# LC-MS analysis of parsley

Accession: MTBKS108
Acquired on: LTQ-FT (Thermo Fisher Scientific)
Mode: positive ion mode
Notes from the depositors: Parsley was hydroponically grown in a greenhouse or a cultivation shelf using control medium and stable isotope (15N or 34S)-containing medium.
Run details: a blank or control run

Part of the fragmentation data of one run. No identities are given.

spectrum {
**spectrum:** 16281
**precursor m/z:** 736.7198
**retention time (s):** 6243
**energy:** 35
> 294.982,15
> 307.101,14
> 330.347,16
> 354.381,18
> 359.350,15
> 399.182,20
> 403.283,18
> 407.141,21
> 425.277,19
> 461.062,29
> 464.455,26
> 492.420,33
> 548.590,21
> 558.640,15
> 562.495,54
> 577.441,15
> 591.397,15
> 602.712,16
> 604.479,16
> 616.458,21
> 621.167,16
> 622.643,16
> 632.453,25
> 635.687,17
> 636.676,19
> 649.241,17
> 662.451,30
> 663.546,17
> 669.519,50
> 676.538,64
> 677.462,20
> 678.587,41
> 687.387,45
> 705.256,38
> 718.549,100
> 719.441,48
}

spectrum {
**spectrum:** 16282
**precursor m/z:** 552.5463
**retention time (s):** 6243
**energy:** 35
> 267.156,11
> 272.275,11
> 286.240,14
> 294.270,17
> 309.382,11
> 320.175,11
> 349.351,19
> 365.229,16
> 376.210,12
> 377.441,13
> 393.370,21
> 406.300,15
> 407.462,17
> 434.432,11
> 446.340,17
> 450.162,20
> 450.793,11
> 464.426,36
> 465.343,16
> 478.333,31
> 489.233,29
> 490.356,37
> 491.459,25
> 492.294,51
> 494.399,30
> 495.326,30
> 496.383,43
> 503.393,36
> 506.373,18
> 507.978,18
> 516.541,42
> 517.395,22
> 520.829,20
> 521.475,14
> 534.291,100
> 535.378,65
}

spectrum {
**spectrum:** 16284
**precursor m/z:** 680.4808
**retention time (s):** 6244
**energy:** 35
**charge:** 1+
> 293.298,8
> 365.358,11
> 375.348,10
> 412.062,6
> 450.215,15
> 476.272,6
> 490.701,12
> 493.501,8
> 505.348,11
> 506.534,7
> 508.069,8
> 510.127,6
> 522.487,12
> 532.623,8
> 548.172,6
> 550.440,9
> 561.247,12
> 585.017,8
> 590.901,12
> 591.616,17
> 592.610,13
> 602.551,7
> 605.218,10
> 606.449,43
> 620.405,38
> 621.443,10
> 622.551,12
> 624.378,9
> 630.619,16
> 631.457,10
> 634.205,7
> 644.465,11
> 649.292,7
> 661.709,26
> 662.364,100
> 663.248,6
}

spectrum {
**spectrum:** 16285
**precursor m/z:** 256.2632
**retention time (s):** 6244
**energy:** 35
> 73.982,10
> 81.027,8
> 82.961,7
> 85.951,6
> 87.965,93
> 94.876,8
> 96.967,5
> 102.096,100
> 106.931,4
> 109.010,6
> 116.103,50
> 121.057,6
> 130.134,21
> 135.059,6
> 139.158,5
> 144.176,14
> 158.194,12
> 172.201,13
> 186.155,22
> 200.106,26
> 214.129,14
> 238.198,6
}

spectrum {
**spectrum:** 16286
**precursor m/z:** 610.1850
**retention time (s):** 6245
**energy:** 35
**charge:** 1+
> 221.073,5
> 256.172,7
> 266.927,21
> 268.802,18
> 281.059,7
> 283.254,25
> 284.153,11
> 294.095,10
> 307.315,8
> 312.255,5
> 339.263,10
> 341.063,6
> 355.108,43
> 356.132,41
> 357.041,100
> 417.169,11
> 423.389,7
> 435.209,6
> 438.082,6
> 440.397,7
> 493.561,7
> 506.670,14
> 509.663,8
> 523.446,15
> 524.444,21
> 538.198,6
> 544.305,8
> 552.697,11
> 554.230,10
> 555.371,7
> 561.998,6
> 575.408,8
> 578.400,12
> 580.475,8
> 593.438,30
> 594.379,25
}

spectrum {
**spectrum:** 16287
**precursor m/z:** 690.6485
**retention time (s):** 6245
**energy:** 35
> 224.072,9
> 377.195,11
> 383.163,8
> 423.507,9
> 429.509,11
> 435.489,8
> 476.376,8
> 506.251,8
> 517.601,14
> 518.712,11
> 528.685,8
> 532.420,15
> 542.486,16
> 547.321,8
> 558.582,10
> 560.546,17
> 572.653,11
> 574.368,9
> 586.400,10
> 590.455,9
> 601.554,17
> 602.556,27
> 603.584,13
> 605.382,8
> 630.514,100
> 631.711,10
> 632.432,34
> 633.575,10
> 636.957,8
> 640.892,11
> 644.566,15
> 645.428,12
> 646.376,11
> 655.427,9
> 672.522,87
> 673.393,27
}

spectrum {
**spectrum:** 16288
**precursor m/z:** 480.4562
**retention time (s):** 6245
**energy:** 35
> 164.847,7
> 239.128,7
> 252.929,8
> 293.154,7
> 307.120,8
> 308.199,8
> 310.224,8
> 320.184,8
> 322.389,6
> 338.145,6
> 350.278,13
> 359.853,8
> 366.303,8
> 378.231,11
> 380.316,10
> 390.438,9
> 391.356,9
> 392.287,17
> 393.408,16
> 406.403,14
> 413.057,6
> 417.400,12
> 419.266,8
> 420.313,46
> 422.288,31
> 423.120,19
> 426.951,10
> 430.438,8
> 434.285,8
> 435.342,7
> 436.402,12
> 444.691,27
> 448.961,21
> 461.811,14
> 462.425,100
> 463.245,26
}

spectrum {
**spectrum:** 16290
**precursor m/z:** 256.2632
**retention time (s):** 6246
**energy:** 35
> 73.954,5
> 80.896,6
> 82.904,5
> 85.036,6
> 87.987,100
> 93.035,5
> 97.015,7
> 100.089,10
> 102.017,94
> 107.010,4
> 111.003,5
> 116.048,54
> 120.952,5
> 125.010,5
> 130.084,19
> 135.018,5
> 144.176,16
> 149.043,3
> 158.063,14
> 172.193,13
> 186.142,20
> 200.227,13
> 214.218,11
> 219.260,6
}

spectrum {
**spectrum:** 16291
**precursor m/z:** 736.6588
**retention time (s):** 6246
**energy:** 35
> 381.279,12
> 403.214,12
> 418.402,14
> 427.188,13
> 435.380,26
> 450.268,15
> 460.261,13
> 506.863,18
> 518.568,21
> 546.286,17
> 548.503,14
> 590.156,22
> 607.982,22
> 613.321,11
> 618.579,19
> 620.599,16
> 622.940,12
> 632.636,26
> 634.642,15
> 648.442,14
> 649.292,23
> 651.803,24
> 659.430,16
> 662.862,39
> 669.260,34
> 673.859,16
> 674.484,11
> 676.461,96
> 678.341,31
> 687.585,44
> 692.646,14
> 693.942,12
> 701.466,18
> 705.429,25
> 718.656,100
> 719.498,36
}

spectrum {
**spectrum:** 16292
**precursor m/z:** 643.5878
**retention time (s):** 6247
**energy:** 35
> 237.124,9
> 281.081,10
> 309.103,17
> 325.027,11
> 335.124,18
> 371.328,20
> 381.124,9
> 391.307,11
> 399.172,13
> 411.156,18
> 412.970,13
> 425.333,12
> 431.493,13
> 437.242,9
> 439.108,14
> 470.795,9
> 483.192,8
> 503.538,11
> 511.455,14
> 513.234,12
> 527.346,8
> 529.345,17
> 537.465,10
> 543.452,12
> 555.418,60
> 557.541,11
> 569.252,31
> 581.621,30
> 583.330,48
> 585.572,69
> 597.292,27
> 599.614,29
> 607.771,10
> 611.364,18
> 625.411,100
> 626.485,17
}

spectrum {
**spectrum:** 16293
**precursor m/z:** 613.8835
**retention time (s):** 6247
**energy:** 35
> 268.013,20
> 281.098,15
> 283.092,20
> 295.101,23
> 339.123,25
> 341.254,14
> 351.320,24
> 355.001,51
> 356.079,100
> 357.112,73
> 358.127,78
> 367.190,20
> 381.228,14
> 385.333,14
> 393.434,18
> 397.284,15
> 399.478,19
> 409.428,14
> 423.235,21
> 425.213,45
> 439.246,20
> 441.404,22
> 465.395,21
> 481.167,16
> 510.956,13
> 511.576,13
> 513.498,14
> 525.340,41
> 539.340,44
> 553.198,64
> 555.412,53
> 567.285,13
> 569.335,23
> 581.498,16
> 595.405,89
> 596.533,26
}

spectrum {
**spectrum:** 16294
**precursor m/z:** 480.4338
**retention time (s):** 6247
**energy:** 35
> 277.245,10
> 292.901,7
> 307.222,13
> 311.153,8
> 319.377,7
> 322.043,7
> 324.317,9
> 336.379,16
> 337.179,14
> 350.222,11
> 376.284,7
> 379.241,9
> 380.333,8
> 381.375,18
> 391.775,9
> 392.475,13
> 393.317,13
> 403.244,7
> 406.912,11
> 413.004,10
> 418.452,9
> 420.299,73
> 421.251,20
> 422.144,30
> 423.143,9
> 431.182,20
> 432.161,6
> 434.484,24
> 435.520,12
> 436.463,10
> 444.382,24
> 445.180,11
> 449.282,14
> 452.477,7
> 462.280,100
> 463.142,39
}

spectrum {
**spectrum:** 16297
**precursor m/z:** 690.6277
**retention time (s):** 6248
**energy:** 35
> 247.075,10
> 255.139,14
> 279.104,14
> 323.360,9
> 345.131,8
> 379.467,13
> 400.152,10
> 404.087,13
> 441.307,18
> 460.888,11
> 477.023,8
> 492.204,17
> 498.296,8
> 504.494,17
> 505.300,15
> 532.458,14
> 556.839,9
> 558.405,12
> 559.402,9
> 560.447,24
> 576.471,12
> 587.965,22
> 589.614,14
> 590.535,17
> 602.542,30
> 609.012,9
> 616.469,41
> 630.581,100
> 631.464,13
> 632.529,71
> 633.208,8
> 644.466,18
> 660.693,9
> 672.098,52
> 672.737,92
> 673.547,17
}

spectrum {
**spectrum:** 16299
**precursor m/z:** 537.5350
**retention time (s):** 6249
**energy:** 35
> 281.307,100
> 282.278,29
> 299.369,19
> 477.359,10
> 479.435,5
> 519.393,16
}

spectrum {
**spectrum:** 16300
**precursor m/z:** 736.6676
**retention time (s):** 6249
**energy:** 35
> 277.171,22
> 406.479,20
> 454.716,16
> 468.183,25
> 474.156,21
> 475.317,19
> 478.121,24
> 480.001,16
> 490.820,28
> 562.573,29
> 576.163,21
> 590.617,22
> 600.236,15
> 604.404,16
> 605.494,21
> 634.423,20
> 648.313,23
> 662.417,47
> 663.305,22
> 669.274,33
> 673.432,26
> 674.581,21
> 675.374,23
> 676.477,100
> 678.455,24
> 687.413,68
> 691.235,29
> 692.453,35
> 693.592,18
> 700.619,26
> 701.478,17
> 702.520,16
> 704.467,29
> 705.197,25
> 718.498,96
> 719.441,65
}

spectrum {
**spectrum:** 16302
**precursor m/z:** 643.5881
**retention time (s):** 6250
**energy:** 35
> 269.208,10
> 293.031,12
> 295.346,8
> 306.351,9
> 313.118,15
> 325.162,8
> 349.430,9
> 351.434,13
> 355.209,8
> 369.201,9
> 371.213,12
> 381.289,9
> 393.312,16
> 396.965,8
> 413.314,10
> 437.297,14
> 445.281,9
> 455.336,8
> 485.288,17
> 495.300,8
> 497.101,10
> 499.404,11
> 511.288,10
> 513.401,28
> 543.444,17
> 555.221,71
> 569.224,22
> 581.446,10
> 583.416,29
> 585.496,19
> 586.138,10
> 599.490,17
> 600.441,8
> 609.594,8
> 625.577,100
> 626.548,15
}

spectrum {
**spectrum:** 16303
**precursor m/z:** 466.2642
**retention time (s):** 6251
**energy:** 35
> 164.949,20
> 195.176,12
> 231.192,12
> 243.180,10
> 248.168,12
> 278.277,12
> 293.023,19
> 294.328,9
> 308.245,34
> 320.209,13
> 322.831,16
> 346.310,10
> 348.324,13
> 353.894,17
> 362.349,11
> 364.343,24
> 376.378,12
> 377.355,29
> 378.374,16
> 379.354,16
> 381.409,9
> 391.851,12
> 395.321,13
> 397.191,10
> 404.103,25
> 405.260,19
> 406.405,66
> 407.432,13
> 408.321,54
> 409.269,12
> 412.296,10
> 420.385,38
> 430.681,14
> 435.079,16
> 448.369,100
> 449.354,17
}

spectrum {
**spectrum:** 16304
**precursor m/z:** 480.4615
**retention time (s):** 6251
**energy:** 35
> 252.230,15
> 292.281,8
> 301.149,7
> 308.369,11
> 322.289,7
> 324.099,7
> 334.918,9
> 336.187,7
> 348.334,8
> 349.393,14
> 350.210,9
> 351.261,6
> 361.434,9
> 364.170,7
> 366.062,9
> 378.348,12
> 381.246,6
> 391.026,8
> 392.088,14
> 393.092,15
> 406.218,17
> 417.243,12
> 418.340,19
> 420.382,31
> 421.422,12
> 422.380,26
> 423.206,13
> 434.420,12
> 435.335,9
> 436.104,7
> 444.245,15
> 445.209,17
> 449.126,25
> 451.303,9
> 462.322,100
> 463.296,36
}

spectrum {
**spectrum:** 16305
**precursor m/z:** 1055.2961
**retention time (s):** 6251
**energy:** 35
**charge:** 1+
> 353.190,18
> 363.695,31
> 420.150,20
> 439.138,17
> 498.471,12
> 520.226,20
> 552.770,12
> 559.363,12
> 571.641,12
> 592.293,20
> 618.964,11
> 621.335,33
> 632.427,11
> 653.376,20
> 654.391,55
> 713.852,12
> 715.827,11
> 728.517,32
> 730.900,13
> 775.210,12
> 796.985,21
> 806.562,16
> 824.180,48
> 845.014,21
> 864.701,13
> 892.242,18
> 910.394,18
> 921.651,24
> 941.155,12
> 942.436,16
> 954.761,25
> 968.053,27
> 980.630,41
> 997.029,22
> 1036.662,100
> 1037.807,11
}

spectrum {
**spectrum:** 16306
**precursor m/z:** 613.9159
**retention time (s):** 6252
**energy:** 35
> 195.136,16
> 293.244,23
> 309.216,24
> 323.061,25
> 335.072,18
> 337.229,21
> 350.966,16
> 355.090,26
> 356.082,83
> 357.019,76
> 358.198,65
> 367.309,27
> 369.297,21
> 381.366,32
> 383.153,16
> 393.297,18
> 423.460,17
> 425.425,21
> 439.156,30
> 441.331,33
> 455.391,30
> 465.352,18
> 483.279,24
> 513.296,42
> 525.392,42
> 539.321,39
> 551.394,25
> 553.277,100
> 555.345,37
> 560.439,19
> 564.310,16
> 569.596,22
> 577.628,20
> 581.464,22
> 595.388,67
> 596.205,30
}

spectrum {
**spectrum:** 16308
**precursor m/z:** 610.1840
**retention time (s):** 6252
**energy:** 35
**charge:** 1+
> 181.119,3
> 221.053,4
> 267.107,23
> 268.330,6
> 269.121,5
> 281.219,10
> 283.255,7
> 285.129,4
> 353.305,4
> 355.033,100
> 363.375,5
> 370.992,7
> 408.220,3
> 419.399,3
> 421.232,4
> 435.306,3
> 451.475,4
> 463.531,7
> 465.251,3
> 477.208,6
> 478.478,3
> 491.573,4
> 522.519,3
> 549.516,4
> 550.409,7
> 552.391,4
> 563.242,4
> 573.673,4
> 576.876,4
> 578.510,7
> 591.437,20
> 592.510,8
}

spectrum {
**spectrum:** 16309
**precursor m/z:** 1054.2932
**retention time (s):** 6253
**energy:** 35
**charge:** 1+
> 365.363,18
> 380.927,22
> 403.336,23
> 459.424,22
> 535.750,37
> 546.561,18
> 563.685,39
> 635.385,34
> 638.332,29
> 641.622,49
> 647.469,21
> 667.699,22
> 717.432,43
> 722.607,26
> 724.269,25
> 733.692,39
> 739.644,30
> 747.718,40
> 751.734,39
> 768.133,43
> 769.712,42
> 783.619,19
> 813.273,20
> 849.726,19
> 853.404,29
> 881.418,39
> 889.446,37
> 895.756,45
> 897.804,42
> 965.938,96
> 979.412,17
> 995.865,68
> 1017.547,26
> 1023.846,32
> 1035.771,100
> 1036.851,34
}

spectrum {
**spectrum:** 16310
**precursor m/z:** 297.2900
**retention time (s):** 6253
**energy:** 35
> 119.059,9
> 122.888,5
> 125.056,10
> 138.916,9
> 155.075,7
> 164.981,6
> 169.098,7
> 179.127,17
> 195.044,26
> 199.184,3
> 201.040,6
> 205.153,5
> 209.008,11
> 223.034,13
> 235.055,18
> 237.137,4
> 239.055,37
> 239.896,8
> 251.261,19
> 253.051,11
> 265.055,5
> 279.111,100
> 280.324,4
}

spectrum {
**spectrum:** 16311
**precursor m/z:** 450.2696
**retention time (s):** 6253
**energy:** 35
> 139.079,5
> 156.799,8
> 169.028,12
> 170.951,6
> 194.000,5
> 198.988,9
> 205.039,5
> 213.135,6
> 263.163,9
> 264.267,9
> 277.171,7
> 279.012,5
> 297.093,5
> 320.912,5
> 328.805,6
> 330.132,6
> 336.093,6
> 345.283,8
> 353.392,5
> 360.399,18
> 366.189,7
> 376.144,8
> 382.968,9
> 387.083,6
> 388.789,9
> 390.278,30
> 391.187,20
> 392.429,62
> 400.921,6
> 405.796,5
> 414.096,13
> 415.329,15
> 417.806,8
> 431.718,21
> 432.393,100
> 433.382,38
}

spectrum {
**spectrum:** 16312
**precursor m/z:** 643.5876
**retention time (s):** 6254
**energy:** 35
> 237.154,10
> 283.079,11
> 335.276,25
> 351.367,12
> 377.246,10
> 389.209,14
> 391.389,17
> 409.220,20
> 425.267,13
> 427.481,10
> 437.311,18
> 439.161,11
> 441.084,10
> 443.726,10
> 447.274,10
> 457.252,30
> 481.223,12
> 483.402,15
> 485.405,12
> 490.653,12
> 499.570,11
> 511.309,21
> 513.464,28
> 525.121,19
> 527.563,11
> 539.843,12
> 553.581,19
> 555.308,54
> 569.272,41
> 581.543,26
> 583.458,62
> 585.486,64
> 597.649,20
> 599.557,59
> 625.550,100
> 626.761,23
}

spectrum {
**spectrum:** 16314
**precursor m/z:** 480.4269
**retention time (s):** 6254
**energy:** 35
> 169.171,10
> 177.051,10
> 292.918,16
> 306.255,8
> 307.116,8
> 308.284,19
> 319.797,12
> 322.256,10
> 323.222,8
> 333.148,11
> 335.207,16
> 337.417,9
> 349.300,11
> 350.121,13
> 351.090,10
> 364.181,8
> 366.349,7
> 378.028,10
> 379.295,8
> 390.288,10
> 392.339,32
> 393.329,10
> 406.395,10
> 416.452,13
> 418.501,8
> 419.485,14
> 420.309,56
> 422.375,39
> 434.402,14
> 435.349,21
> 436.291,17
> 444.364,13
> 449.024,12
> 450.240,11
> 462.315,100
> 463.397,39
}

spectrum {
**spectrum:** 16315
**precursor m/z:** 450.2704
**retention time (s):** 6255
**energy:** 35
> 157.001,6
> 168.172,7
> 181.190,8
> 193.105,7
> 203.991,7
> 236.100,6
> 250.300,6
> 290.247,6
> 308.934,6
> 320.309,6
> 335.331,6
> 336.224,6
> 344.092,7
> 346.390,8
> 348.389,10
> 349.368,6
> 350.968,7
> 360.442,18
> 362.261,21
> 363.338,8
> 364.369,6
> 368.285,7
> 376.307,20
> 387.040,11
> 390.365,28
> 391.401,28
> 392.197,43
> 401.136,12
> 404.262,30
> 406.471,6
> 414.426,16
> 415.394,6
> 418.981,11
> 431.501,29
> 432.408,100
> 433.192,18
}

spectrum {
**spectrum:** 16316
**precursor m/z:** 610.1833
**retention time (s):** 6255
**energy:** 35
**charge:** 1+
> 267.123,26
> 281.054,6
> 283.139,12
> 296.327,38
> 297.245,3
> 324.394,8
> 353.411,6
> 354.964,100
> 363.419,3
> 371.126,3
> 377.235,5
> 419.424,5
> 421.177,4
> 436.697,4
> 437.309,6
> 461.913,4
> 505.532,4
> 518.458,4
> 521.389,6
> 545.484,4
> 549.193,14
> 550.418,10
> 551.506,8
> 552.430,4
> 573.458,4
> 578.434,9
> 591.506,25
> 592.293,19
}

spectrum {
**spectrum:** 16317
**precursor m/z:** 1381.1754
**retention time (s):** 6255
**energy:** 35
> 535.473,25
> 542.451,34
> 551.162,44
> 599.544,42
> 627.360,29
> 687.154,29
> 688.089,100
> 704.661,43
> 866.135,46
> 867.349,21
> 876.695,53
> 946.982,46
> 970.117,39
> 1016.672,58
> 1043.592,56
> 1085.854,23
> 1153.503,42
> 1243.644,48
> 1262.926,25
> 1266.979,27
}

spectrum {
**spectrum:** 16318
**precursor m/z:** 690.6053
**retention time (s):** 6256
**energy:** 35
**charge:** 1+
> 225.084,16
> 236.850,12
> 336.252,13
> 343.420,15
> 354.307,12
> 441.424,11
> 448.252,16
> 460.656,11
> 486.002,12
> 514.443,14
> 519.554,13
> 532.430,29
> 545.150,13
> 557.741,18
> 558.445,15
> 560.737,19
> 570.659,19
> 571.673,14
> 574.350,16
> 586.864,12
> 590.382,15
> 601.977,17
> 602.602,43
> 603.238,13
> 604.472,19
> 612.840,12
> 616.368,17
> 628.534,34
> 630.547,87
> 631.876,20
> 632.695,59
> 637.114,17
> 654.426,17
> 655.383,13
> 672.463,100
> 673.377,26
}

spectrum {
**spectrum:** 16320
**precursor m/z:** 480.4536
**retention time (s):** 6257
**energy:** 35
> 252.263,8
> 295.251,7
> 304.241,9
> 321.009,7
> 326.389,7
> 337.275,7
> 361.142,8
> 363.218,8
> 364.444,15
> 366.281,10
> 370.978,8
> 376.466,10
> 379.365,13
> 380.237,10
> 388.387,8
> 390.366,11
> 391.174,7
> 392.348,24
> 393.388,15
> 405.780,8
> 411.137,10
> 416.711,9
> 419.360,15
> 420.417,45
> 421.427,51
> 422.443,33
> 423.366,31
> 426.960,10
> 435.114,31
> 436.350,13
> 444.323,38
> 445.386,14
> 449.171,21
> 461.237,8
> 462.291,100
> 463.130,40
}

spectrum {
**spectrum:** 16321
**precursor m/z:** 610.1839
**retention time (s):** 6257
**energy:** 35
> 221.124,4
> 251.194,3
> 267.019,19
> 269.103,6
> 281.041,10
> 283.331,6
> 296.362,41
> 355.107,100
> 365.230,6
> 371.169,9
> 377.456,7
> 415.069,4
> 417.264,7
> 421.156,4
> 423.299,4
> 435.375,6
> 438.333,3
> 459.393,4
> 463.218,9
> 477.272,5
> 479.428,5
> 489.106,7
> 508.657,4
> 521.578,7
> 535.582,5
> 547.112,7
> 549.310,20
> 550.530,8
> 551.507,8
> 563.418,6
> 565.597,5
> 573.473,4
> 577.235,6
> 578.407,4
> 591.424,27
> 592.522,10
}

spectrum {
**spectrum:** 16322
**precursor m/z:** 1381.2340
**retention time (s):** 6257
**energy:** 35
> 455.042,33
> 529.617,34
> 566.303,31
> 588.133,28
> 688.600,39
> 700.687,26
> 784.648,31
> 861.356,75
> 899.712,59
> 988.373,72
> 1023.519,100
> 1042.789,41
> 1048.453,47
> 1054.450,26
> 1119.221,100
> 1124.103,49
> 1231.059,39
> 1231.956,23
> 1247.533,44
> 1249.256,44
> 1321.070,39
> 1363.299,96
}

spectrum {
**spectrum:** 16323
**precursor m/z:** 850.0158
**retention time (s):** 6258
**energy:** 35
> 405.393,14
> 435.347,14
> 463.476,14
> 489.233,28
> 497.319,13
> 503.419,16
> 535.263,35
> 545.485,16
> 547.456,19
> 561.018,21
> 574.283,22
> 589.335,19
> 603.266,20
> 605.483,13
> 618.737,23
> 631.521,23
> 642.489,13
> 645.742,18
> 661.634,37
> 675.574,21
> 687.583,14
> 689.651,22
> 691.471,14
> 733.525,13
> 740.456,13
> 743.902,17
> 745.642,16
> 761.898,14
> 770.639,16
> 775.388,16
> 789.532,100
> 791.565,25
> 803.609,15
> 814.301,18
> 831.653,61
> 832.679,29
}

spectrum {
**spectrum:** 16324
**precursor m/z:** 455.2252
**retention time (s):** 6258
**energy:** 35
> 181.104,17
> 193.096,15
> 209.129,51
> 223.137,14
> 237.071,16
> 239.120,16
> 249.126,16
> 251.075,23
> 253.142,16
> 265.203,27
> 267.158,56
> 279.171,15
> 281.076,29
> 283.060,23
> 295.084,18
> 297.142,26
> 307.274,29
> 315.202,100
> 323.140,47
> 325.184,44
> 329.154,35
> 335.312,18
> 337.340,13
> 341.103,19
> 349.423,16
> 351.335,19
> 367.141,70
> 381.233,42
> 383.281,25
> 393.373,15
> 395.206,61
> 397.268,44
> 409.335,21
> 419.218,18
> 423.157,35
> 437.344,64
}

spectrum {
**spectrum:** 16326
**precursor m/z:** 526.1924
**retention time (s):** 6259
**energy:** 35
> 250.054,9
> 268.220,9
> 279.094,8
> 292.267,9
> 295.114,8
> 307.171,9
> 327.135,12
> 353.238,10
> 354.333,11
> 389.758,9
> 393.471,15
> 394.312,7
> 405.283,11
> 412.108,13
> 417.443,9
> 419.215,8
> 424.362,12
> 438.257,9
> 450.918,9
> 452.241,14
> 459.467,18
> 465.311,17
> 466.374,23
> 467.256,26
> 468.198,22
> 476.555,14
> 477.219,21
> 480.748,12
> 488.305,8
> 489.194,10
> 490.942,10
> 494.837,23
> 496.217,8
> 507.484,27
> 508.578,100
> 509.451,19
}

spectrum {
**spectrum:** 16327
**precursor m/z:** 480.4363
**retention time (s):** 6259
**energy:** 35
> 137.122,9
> 153.027,10
> 160.968,12
> 169.064,8
> 222.993,9
> 248.159,12
> 250.241,9
> 253.079,9
> 290.885,13
> 309.304,8
> 316.945,8
> 321.076,9
> 348.202,7
> 364.065,17
> 378.250,18
> 379.306,22
> 380.304,7
> 381.291,10
> 391.471,8
> 392.398,20
> 393.233,14
> 405.358,9
> 406.439,7
> 419.699,31
> 420.390,28
> 422.264,24
> 423.315,17
> 430.736,12
> 434.357,15
> 437.353,12
> 444.411,48
> 445.163,9
> 449.235,15
> 461.714,11
> 462.344,100
> 463.232,50
}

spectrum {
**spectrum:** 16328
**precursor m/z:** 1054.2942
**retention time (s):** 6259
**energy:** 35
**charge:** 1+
> 335.317,31
> 381.392,20
> 389.393,26
> 429.263,27
> 499.267,53
> 561.461,23
> 604.555,21
> 675.488,52
> 691.834,23
> 703.839,22
> 748.735,23
> 751.281,33
> 753.896,31
> 760.635,31
> 783.991,23
> 787.607,24
> 811.892,22
> 823.648,28
> 825.978,20
> 827.708,23
> 847.861,46
> 854.051,28
> 877.502,46
> 883.470,39
> 907.745,23
> 933.438,30
> 951.786,20
> 965.631,100
> 973.147,49
> 979.476,56
> 993.916,70
> 995.490,26
> 1003.511,27
> 1007.626,47
> 1035.475,41
> 1036.474,24
}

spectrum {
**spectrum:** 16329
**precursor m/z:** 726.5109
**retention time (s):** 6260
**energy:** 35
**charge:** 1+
> 380.992,17
> 396.316,15
> 416.287,23
> 433.309,40
> 438.174,18
> 449.236,18
> 452.243,19
> 462.145,24
> 469.398,17
> 477.496,25
> 480.386,16
> 554.436,19
> 594.234,17
> 606.411,17
> 607.228,23
> 613.288,35
> 625.380,38
> 627.203,35
> 635.441,35
> 638.875,19
> 641.763,20
> 647.518,41
> 652.434,35
> 658.310,25
> 663.210,27
> 667.649,31
> 677.370,15
> 680.426,24
> 681.354,26
> 683.788,27
> 694.439,17
> 695.404,100
> 699.331,18
> 707.590,75
> 708.750,97
> 709.630,60
}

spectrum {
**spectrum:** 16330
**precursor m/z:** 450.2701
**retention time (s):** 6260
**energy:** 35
> 133.083,6
> 148.973,7
> 153.093,5
> 165.143,6
> 209.138,11
> 223.111,5
> 240.193,6
> 275.003,5
> 277.308,10
> 303.989,5
> 324.256,9
> 335.265,9
> 344.774,5
> 346.229,7
> 362.324,14
> 368.252,5
> 376.222,14
> 378.019,13
> 383.098,7
> 388.445,12
> 389.220,6
> 390.188,29
> 391.810,19
> 392.470,22
> 393.256,5
> 398.791,6
> 403.345,4
> 404.250,32
> 406.193,21
> 408.490,10
> 414.477,9
> 418.336,8
> 419.230,6
> 420.487,5
> 432.356,100
> 433.299,16
}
